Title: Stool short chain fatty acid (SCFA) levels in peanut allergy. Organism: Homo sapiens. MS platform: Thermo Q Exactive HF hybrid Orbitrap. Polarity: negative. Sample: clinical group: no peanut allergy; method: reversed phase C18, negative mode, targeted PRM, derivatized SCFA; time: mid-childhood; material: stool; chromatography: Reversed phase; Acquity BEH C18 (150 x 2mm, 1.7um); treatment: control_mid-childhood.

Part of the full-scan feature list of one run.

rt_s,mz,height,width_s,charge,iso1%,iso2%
617,381.0885,9.4e3,3,-,-,-
617,456.8795,5.6e3,10,-,-,-
617,202.9607,5.2e3,29,-,-,-
617,409.1716,5.0e3,2,-,-,-
617,305.0823,3.1e4,3,1,20,-
617,318.0926,2.7e4,3,1,15,-
617,308.1256,1.2e4,3,-,-,-
617,370.1638,8.8e3,3,-,-,-
617,168.9196,5.1e3,27,-,-,-
617,211.0973,5.0e3,21,-,-,-
618,276.0993,8.5e3,3,-,-,-
618,339.9105,6.7e3,4,-,-,-
618,315.0741,6.4e3,3,-,-,-
618,190.8880,6.1e3,24,-,-,-
618,166.0503,3.4e4,21,-,-,-
618,174.9964,2.0e4,6,-,-,-
618,323.1154,9.5e3,3,-,-,-
618,367.1450,7.1e3,2,-,-,-
619,475.8605,5.8e3,46,-,-,-
619,307.8753,5.2e3,24,-,-,-
619,241.1446,5.2e3,7,-,-,-
619,242.8749,8.8e3,6,-,-,-
619,256.9374,5.4e3,4,-,-,-
620,166.9260,5.7e3,11,-,-,-
620,168.0296,5.3e3,30,-,-,-
620,221.0818,6.6e3,4,-,-,-
620,181.0156,1.0e4,6,-,-,-
621,411.1874,6.9e3,2,-,-,-
621,344.0892,1.3e4,3,-,-,-
621,199.8989,7.6e3,12,-,-,-
621,305.0896,6.7e3,2,-,-,-
621,232.9981,5.5e3,7,-,-,-
621,250.0471,5.6e3,4,-,-,-
622,205.9356,3.6e4,12,-,-,-
622,327.2181,1.6e4,2,-,-,-
622,243.0114,5.4e3,13,-,-,-
622,263.8897,5.4e3,25,-,-,-
622,215.0512,2.5e4,7,-,-,-
622,235.9902,1.3e4,6,-,-,-
622,196.9466,8.7e3,23,-,-,-
622,329.2338,8.5e3,4,-,-,-
622,199.1336,6.5e3,12,-,-,-
622,209.9211,6.5e3,41,-,-,-
622,207.9844,5.2e3,20,-,-,-
622,173.1178,1.9e4,5,-,-,-
623,261.1891,8.3e3,4,-,-,-
623,247.8866,6.0e3,11,-,-,-
623,379.0804,1.1e4,3,-,-,-
623,150.9336,5.1e3,3,-,-,-
624,285.2075,5.2e3,5,-,-,-
624,284.9323,5.6e3,50,-,-,-
624,355.8557,5.4e3,16,-,-,-
624,183.9126,5.0e3,12,-,-,-
624,415.1015,9.5e3,3,-,-,-
624,217.1444,9.2e3,9,-,-,-
624,196.9464,5.9e3,3,-,-,-
625,272.9445,5.8e3,39,-,-,-
625,253.1387,5.5e3,3,-,-,-
625,255.8223,5.0e3,2,-,-,-
625,235.8623,1.3e4,18,-,-,-
625,180.9295,9.2e3,7,-,-,-
625,181.0167,7.3e3,4,-,-,-
625,312.8367,5.6e3,10,-,-,-
625,287.9131,5.5e3,15,-,-,-
625,339.9098,5.7e3,10,-,-,-
625,207.8778,5.0e3,44,-,-,-
626,323.9386,5.7e3,9,-,-,-
626,410.8785,5.6e3,32,-,-,-
626,453.9271,5.3e3,67,-,-,-
626,438.2155,5.9e3,2,-,-,-
627,484.2211,2.4e4,3,1,26,-
627,327.2182,1.4e4,3,-,-,-
627,358.8614,5.2e3,18,-,-,-
627,220.9128,5.1e3,3,-,-,-
628,174.9145,2.0e4,6,-,-,-
628,221.0818,1.6e4,4,-,-,-
628,447.1278,1.2e4,2,-,-,-
628,249.9194,6.0e3,27,-,-,-
628,308.9075,5.3e3,4,-,-,-
628,215.0097,2.3e4,1,-,-,-
628,471.2430,2.2e4,3,1,26,-
628,397.1168,8.3e3,3,-,-,-
628,329.0896,6.5e3,2,-,-,-
628,171.0194,5.6e3,6,-,-,-
628,232.9981,5.0e3,6,-,-,-
628,199.8988,7.0e3,7,-,-,-
628,472.1845,6.9e3,2,-,-,-
629,181.0165,7.8e3,3,-,-,-
630,215.0096,1.9e4,1,-,-,-
630,174.9146,1.9e4,2,-,-,-
630,196.9465,7.1e3,5,-,-,-
630,180.9296,9.2e3,3,-,-,-
630,227.9667,5.1e3,28,-,-,-
631,325.1484,9.4e3,8,-,-,-
631,181.0165,8.1e3,3,-,-,-
632,235.9917,1.1e4,15,-,-,-
632,261.1891,8.7e3,3,-,-,-
632,373.0458,5.1e3,2,-,-,-
632,300.9195,5.0e3,5,-,-,-
632,196.9464,6.4e3,2,-,-,-
632,174.9974,1.8e4,11,-,-,-
632,395.1904,1.0e4,3,-,-,-
632,205.9355,3.4e4,2,-,-,-
632,219.9311,5.5e3,31,-,-,-
633,316.8877,5.3e3,22,-,-,-
633,174.9150,1.7e4,3,-,-,-
633,313.1484,1.1e4,3,-,-,-
634,493.1618,6.2e3,1,-,-,-
634,174.9149,1.6e4,1,-,-,-
634,205.9355,3.2e4,1,-,-,-
634,457.1850,1.4e4,3,1,30,-
635,320.8714,5.4e3,34,-,-,-
635,284.9323,5.1e3,15,-,-,-
636,369.1573,3.3e4,3,1,27,-
636,366.1442,6.4e3,16,-,-,-
636,313.1158,5.3e3,4,-,-,-
636,174.9973,1.6e4,3,-,-,-
636,270.0888,1.5e4,3,-,-,-
636,191.1073,5.2e3,28,-,-,-
636,283.1013,1.5e4,5,-,-,-
636,351.1243,1.3e4,3,-,-,-
636,453.2866,1.1e4,2,-,-,-
636,435.1719,9.3e3,4,-,-,-
636,305.1187,7.1e3,2,-,-,-
636,408.1531,5.1e3,3,-,-,-
637,227.1288,2.6e4,4,-,-,-
637,291.2005,6.4e3,37,-,-,-
637,234.1581,5.0e3,39,-,-,-
637,181.0165,7.8e3,5,-,-,-
637,290.1977,2.0e4,8,-,-,-
637,466.2354,1.1e4,3,-,-,-
637,196.9465,7.4e3,13,-,-,-
638,174.9149,2.0e4,4,-,-,-
638,297.0475,1.7e4,3,-,-,-
638,315.0582,1.7e4,3,-,-,-
638,475.1981,7.5e3,2,-,-,-
638,173.9440,5.5e3,34,-,-,-
638,263.8896,5.2e3,5,-,-,-
638,329.2338,1.2e4,4,-,-,-
639,339.9120,9.6e3,8,-,-,-
639,180.9304,6.3e3,1,-,-,-
640,284.1044,3.3e4,4,1,20,-
640,347.1002,5.7e3,1,-,-,-
640,166.9260,5.1e3,4,-,-,-
640,174.9968,1.8e4,4,-,-,-
640,235.9908,1.2e4,4,-,-,-
640,181.0161,8.5e3,4,-,-,-
640,189.0528,5.0e3,5,-,-,-
641,365.1408,2.8e4,20,-,-,-
641,210.9368,5.6e3,38,-,-,-
641,174.9142,1.9e4,7,-,-,-
641,299.1491,1.2e4,21,-,-,-
641,411.8553,5.3e3,27,-,-,-
642,339.9118,7.4e3,5,-,-,-
642,235.8617,1.2e4,9,-,-,-
642,433.8373,5.2e3,14,-,-,-
642,327.1914,5.1e3,23,-,-,-
642,308.9074,5.6e3,13,-,-,-
642,329.9076,5.1e3,2,-,-,-
643,208.0725,2.8e4,3,-,-,-
643,362.1729,5.9e3,2,-,-,-
643,211.0973,5.2e3,12,-,-,-
643,218.0569,5.3e3,2,-,-,-
643,255.1513,2.8e4,3,-,-,-
643,285.9924,5.4e3,6,-,-,-
644,443.1439,1.4e4,2,-,-,-
644,339.9107,8.0e3,4,-,-,-
644,422.1841,3.2e4,3,1,29,-
645,185.1177,5.2e3,8,-,-,-
645,300.9194,5.0e3,5,-,-,-
645,313.1158,2.8e4,3,-,-,-
645,288.0938,8.0e3,3,-,-,-
645,415.8671,5.7e3,7,-,-,-
645,286.0967,2.2e4,3,-,-,-
645,296.1255,8.0e3,3,-,-,-
645,416.1662,7.5e3,3,-,-,-
646,315.1815,8.6e3,3,-,-,-
646,196.9464,7.4e3,2,-,-,-
646,251.1170,5.2e3,3,-,-,-
646,339.9116,7.8e3,5,-,-,-
646,433.0942,6.8e3,2,-,-,-
646,436.1017,2.1e4,2,1,29,-
646,334.9117,5.4e3,10,-,-,-
647,280.9385,5.3e3,8,-,-,-
647,227.9667,5.4e3,6,-,-,-
647,263.8896,5.3e3,11,-,-,-
648,326.1341,9.1e3,3,-,-,-
648,205.9356,3.3e4,13,-,-,-
648,389.1302,6.7e3,3,-,-,-
648,156.8946,5.2e3,16,-,-,-
648,372.1398,1.0e4,3,-,-,-
649,174.9135,1.7e4,2,-,-,-
649,242.8749,9.3e3,8,-,-,-
649,483.3335,2.0e4,3,1,32,-
649,369.1209,8.6e3,3,-,-,-
649,386.1113,6.7e3,2,-,-,-
650,323.1153,6.4e3,3,-,-,-
650,199.8978,6.4e3,22,-,-,-
650,174.9964,1.9e4,9,-,-,-
650,343.0800,1.7e4,2,-,-,-
